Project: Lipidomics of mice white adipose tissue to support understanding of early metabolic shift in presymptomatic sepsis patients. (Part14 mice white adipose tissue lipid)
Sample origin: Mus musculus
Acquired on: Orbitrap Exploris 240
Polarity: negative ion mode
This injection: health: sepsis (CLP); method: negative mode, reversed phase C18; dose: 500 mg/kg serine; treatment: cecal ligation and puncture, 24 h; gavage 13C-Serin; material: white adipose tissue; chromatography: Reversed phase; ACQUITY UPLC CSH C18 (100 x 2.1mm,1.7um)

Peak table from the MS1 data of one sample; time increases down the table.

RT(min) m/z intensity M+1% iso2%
14.47 224.027 5.8e5 - -
14.47 225.025 4.8e5 - -
14.47 297.047 3.9e5 29 -
14.47 1494.262 3.6e5 114 -
14.47 1421.345 2.7e5 137 -
14.47 240.058 2.5e5 - -
14.47 241.056 2.4e5 - -
14.47 203.087 2.0e5 - -
14.47 387.097 2.0e5 36 -
14.47 1101.272 1.8e5 52 -
14.47 965.194 1.3e5 73 55
14.47 1099.273 1.3e5 107 -
14.47 1408.324 1.0e5 129 -
14.47 1233.258 1.0e5 109 105
14.48 1293.225 1.2e5 - -
14.52 873.706 1.3e5 63 -
14.54 221.842 1.9e5 - -
14.55 263.889 1.6e5 - -
14.55 303.939 1.5e5 - -
14.55 231.918 1.1e5 - -
14.55 221.889 1.1e5 - -
14.56 205.840 2.8e5 - -
14.56 261.892 2.5e5 - -
14.56 1361.210 1.6e5 128 -
14.56 217.865 1.5e5 - -
14.56 1285.194 1.4e5 90 60
14.57 229.921 1.6e5 - -
14.57 219.892 1.2e5 - -
14.58 207.837 3.0e5 - -
14.58 502.138 1.7e5 - -
14.59 1159.167 3.3e5 - -
14.59 1157.167 2.5e5 - -
14.59 694.635 2.4e5 55 18
14.59 1161.165 1.5e5 - -
14.59 1311.206 1.4e5 90 -
14.60 1331.306 3.5e5 112 -
14.60 1330.173 2.1e5 104 -
14.60 1233.257 1.7e5 104 -
14.62 1340.199 7.4e5 113 -
14.62 1332.171 4.7e5 85 87
14.62 1350.231 4.1e5 113 -
14.63 1301.245 1.2e5 105 104
14.63 1099.201 1.2e5 52 33
14.64 748.402 2.8e5 35 -
14.65 209.834 1.0e5 - -
14.68 697.610 1.2e5 43 -
14.69 1459.336 6.2e5 143 -
14.69 680.619 6.1e5 53 15
14.69 313.078 5.6e5 23 18
14.69 1486.353 4.9e5 136 -
14.69 224.027 3.0e5 10 -
14.69 297.047 2.5e5 - -
14.69 225.025 2.3e5 - -
14.69 670.591 1.8e5 40 42
14.69 1294.225 1.6e5 94 72
14.69 240.059 1.5e5 - -
14.69 241.056 9.9e4 - -
14.70 1484.341 1.3e5 84 -
14.70 1173.288 1.0e5 103 78
14.75 743.138 1.3e5 62 49
14.76 1298.173 1.2e5 95 87
14.77 231.918 1.3e5 - -
14.78 494.106 1.0e5 32 41
14.79 215.868 2.1e5 - -
14.79 1397.236 1.7e5 136 -
14.79 271.921 9.9e4 - -
14.80 784.403 5.8e5 43 92
14.80 713.575 4.7e5 40 13
14.80 794.432 3.7e5 38 64
14.80 261.892 2.7e5 - -
14.80 781.562 2.3e5 44 -
14.80 229.921 1.9e5 - -
14.80 263.889 1.8e5 - -
14.80 217.866 1.5e5 - -
14.80 493.242 1.3e5 - -
14.80 785.536 1.0e5 51 -
14.80 712.578 1.0e5 - -
14.81 502.138 2.0e5 28 68
14.81 492.109 1.0e5 32 -
14.82 205.840 2.5e5 - -
14.84 1187.251 2.4e5 117 -
14.84 1301.244 1.2e5 98 99
14.85 1098.202 1.0e5 99 77
14.86 1414.222 5.0e5 120 -
14.86 1426.249 4.2e5 77 62
14.86 1406.191 3.1e5 90 92
14.86 1424.251 2.6e5 106 -
14.86 1405.324 2.1e5 111 -
14.86 1404.188 1.2e5 129 -
14.88 1157.167 2.9e5 109 -
14.90 313.078 2.5e5 - -
14.90 297.047 1.6e5 25 -
14.90 224.027 1.5e5 - -
14.90 225.025 1.2e5 - -
14.91 1338.269 1.4e5 100 75
14.92 694.635 7.5e5 51 17
14.94 684.606 2.6e5 52 42
14.94 711.625 2.0e5 47 -
14.94 762.622 9.9e4 55 -
14.96 303.939 1.5e5 - -
14.97 1337.268 1.0e5 - -
14.98 207.837 2.7e5 - -
14.98 299.866 1.0e5 - -
15.00 221.889 1.1e5 - -
15.01 492.109 1.1e5 - -
15.01 1372.194 1.0e5 76 63
15.04 205.840 2.7e5 - -
15.04 219.892 1.1e5 - -
15.08 1488.238 1.1e5 128 -
15.09 1490.237 2.1e5 92 72
15.09 776.434 1.0e5 37 -
15.09 224.027 1.0e5 - -
15.20 1421.949 2.2e5 85 40
15.23 502.138 2.2e5 - -
15.23 492.109 1.3e5 31 -
15.25 1469.946 4.0e5 95 48
15.27 223.028 5.9e5 - -
15.38 303.939 1.4e5 - -
15.45 223.028 3.4e5 - -
15.45 1423.965 1.2e5 72 40
15.47 1449.980 5.3e5 93 46
15.47 1471.962 1.6e5 106 50
15.70 1451.995 1.9e5 82 38
16.05 303.939 1.0e5 - -
16.16 297.869 1.2e5 - -
16.18 207.837 4.2e5 - -
16.18 239.949 2.2e5 - -
16.18 362.941 1.6e5 - -
16.18 308.907 1.0e5 - -
16.19 219.845 2.9e5 - -
16.19 229.921 2.4e5 - -
16.19 215.868 2.3e5 - -
16.19 221.842 2.0e5 - -
16.19 217.866 1.6e5 - -
16.19 231.918 1.6e5 - -
16.19 219.892 1.6e5 - -
16.20 209.834 1.5e5 - -
16.20 299.866 1.2e5 - -
16.23 227.494 1.1e5 - -
16.24 512.166 1.2e5 - -
16.34 303.939 1.0e5 - -
16.44 261.892 3.0e5 - -
16.44 294.953 1.5e5 - -
16.45 205.840 3.9e5 - -
16.45 491.359 1.8e5 - -
16.45 221.889 1.5e5 - -
16.61 303.939 1.2e5 - -
16.72 582.880 1.3e5 - -
16.72 271.921 1.2e5 - -
16.88 919.708 1.1e5 83 39
17.20 303.939 1.4e5 - -
18.47 504.135 1.4e5 - -
19.04 263.889 2.2e5 - -
19.05 494.106 1.2e5 - -
19.65 544.185 9.8e4 - -
19.94 299.919 1.2e5 15 -
19.98 323.909 1.1e5 - -
20.20 401.925 1.6e5 - -
20.20 296.890 1.2e5 - -
20.26 537.901 1.3e5 - -
20.53 469.913 1.3e5 - -
20.55 333.938 2.3e5 - -
20.66 605.888 1.2e5 - -
20.73 374.906 2.1e5 - -
20.76 306.919 3.2e5 - -
20.79 393.171 1.0e5 - -
20.82 379.156 9.8e4 - -
20.89 212.911 1.2e5 - -
20.90 265.951 2.0e5 - -
20.93 231.932 2.0e5 - -
20.94 308.917 1.1e5 - -
20.95 238.932 3.1e5 - -
20.97 367.906 2.0e5 - -
20.98 442.894 2.6e5 - -
20.98 343.995 2.2e5 17 -
20.98 510.881 2.1e5 - -
20.98 503.881 1.4e5 - -
20.98 673.875 1.2e5 - -
20.98 352.912 1.1e5 - -
20.99 439.888 4.1e5 - -
20.99 578.869 2.7e5 - -
20.99 435.894 1.3e5 - -
20.99 240.929 1.2e5 - -
20.99 512.878 1.0e5 - -
21.00 507.876 2.9e5 - -
21.00 575.863 2.4e5 - -
21.00 825.819 1.2e5 - -
21.00 996.822 1.2e5 - -
21.01 371.901 4.8e5 - -
21.01 430.928 3.8e5 23 15
21.01 203.087 3.2e5 - -
21.01 643.850 3.0e5 - -
21.01 711.837 2.7e5 - -
21.01 860.847 2.5e5 - -
21.01 779.825 1.9e5 - -
21.01 847.812 1.9e5 67 -
21.01 714.843 1.7e5 - -
21.01 915.800 1.7e5 91 -
21.01 488.828 1.6e5 - -
21.01 410.812 1.5e5 - -
21.01 624.803 1.4e5 - -
21.01 757.832 1.2e5 - -
21.01 556.815 1.2e5 - -
21.01 983.786 1.1e5 - -
21.02 656.885 7.5e5 11 -
21.02 604.871 4.7e5 - -
21.02 792.859 4.3e5 14 -
21.02 566.903 4.2e5 23 17
21.02 634.890 3.7e5 24 27
21.02 468.897 3.2e5 - -
21.02 770.865 2.0e5 - -
21.02 928.835 2.0e5 - -
21.02 990.803 1.9e5 25 -
21.02 876.821 1.8e5 41 -
21.02 838.853 1.8e5 - -
21.02 646.856 1.8e5 - -
21.02 944.808 1.7e5 - -
21.02 782.830 1.7e5 - -
21.02 938.792 1.7e5 - -
21.02 1058.791 1.4e5 - -
21.02 893.807 1.4e5 43 -
21.02 1012.796 1.2e5 51 -
21.02 850.817 1.2e5 - -
21.02 640.841 1.2e5 - -
21.02 798.808 1.1e5 - -
21.02 203.074 1.0e5 - -
21.02 795.799 1.0e5 41 -
21.03 724.872 5.6e5 14 -
21.03 582.880 5.3e5 12 -
21.03 650.867 4.7e5 - -
21.03 718.854 4.1e5 20 -
21.03 672.859 3.7e5 - -
21.03 536.884 3.6e5 - -
21.03 740.846 3.6e5 - -
21.03 498.915 3.5e5 23 14
21.03 702.877 3.1e5 28 19
21.03 854.828 2.9e5 21 -
21.03 808.833 2.6e5 - -
21.03 922.816 2.2e5 23 -
21.03 734.829 1.9e5 25 22
21.03 400.909 1.9e5 - -
21.03 844.801 1.4e5 - -
21.03 332.922 1.3e5 - -
21.03 394.891 1.2e5 - -
21.03 984.786 1.2e5 - -
21.03 296.951 1.2e5 - -
21.03 764.848 1.2e5 - -
21.03 900.822 1.1e5 - -
21.03 776.814 1.0e5 - -
21.05 514.893 5.0e5 10 -
21.05 786.841 3.9e5 28 -
21.05 666.841 2.2e5 - -
21.05 598.854 2.0e5 - -
21.05 802.816 1.7e5 - -
21.05 870.803 1.5e5 - -
21.05 530.867 1.3e5 - -
21.05 756.821 1.3e5 - -
21.05 1074.767 1.2e5 - -
21.05 233.931 1.1e5 - -
21.05 906.840 1.1e5 - -
21.05 950.760 1.1e5 - -
21.05 730.821 1.1e5 - -
21.05 866.795 1.0e5 - -
21.05 928.770 1.0e5 - -
21.06 378.918 6.6e5 - -
21.06 446.905 4.2e5 - -
21.06 310.931 4.1e5 - -
21.06 628.873 1.5e5 - -
21.06 295.955 1.5e5 - -
21.06 832.834 1.2e5 - -
21.06 390.891 1.1e5 - -
21.07 254.917 1.5e5 - -
21.07 696.860 1.3e5 29 -
21.07 322.904 1.3e5 - -
21.07 780.824 1.3e5 - -
21.09 712.837 1.6e5 - -
21.09 560.886 1.4e5 - -
21.11 644.850 1.6e5 - -
21.12 420.841 2.1e5 - -
21.12 492.898 1.4e5 - -
21.12 272.959 1.3e5 - -
21.12 352.853 1.0e5 - -
21.17 576.863 2.1e5 11 -
21.18 242.943 5.5e5 - -
21.19 424.911 1.4e5 - -
21.21 706.821 1.3e5 - -
21.21 622.856 1.0e5 27 32
21.24 508.876 2.6e5 - -
21.24 638.833 2.0e5 - -
21.28 440.889 4.1e5 - -
21.28 554.869 1.0e5 32 -
21.30 239.949 7.6e5 - -
21.30 352.853 5.5e5 - -
21.30 241.946 2.7e5 - -
21.30 205.988 2.7e5 - -
21.30 227.894 2.4e5 - -
21.30 307.936 1.0e5 - -
21.30 304.870 9.8e4 - -
21.33 486.882 1.2e5 - -
21.38 768.791 1.0e5 - -
21.64 352.853 2.2e5 - -
21.64 205.988 1.9e5 - -
21.84 231.932 8.1e5 - -
21.84 304.870 7.0e5 - -
21.84 227.894 4.5e5 - -
21.84 241.946 4.4e5 - -
21.84 247.983 3.5e5 - -
21.84 233.931 3.2e5 - -
21.84 204.980 3.0e5 - -
21.84 361.889 2.4e5 - -
21.84 482.811 1.8e5 - -
21.84 323.997 1.3e5 - -
21.84 307.936 1.2e5 - -
21.84 421.226 1.1e5 - -
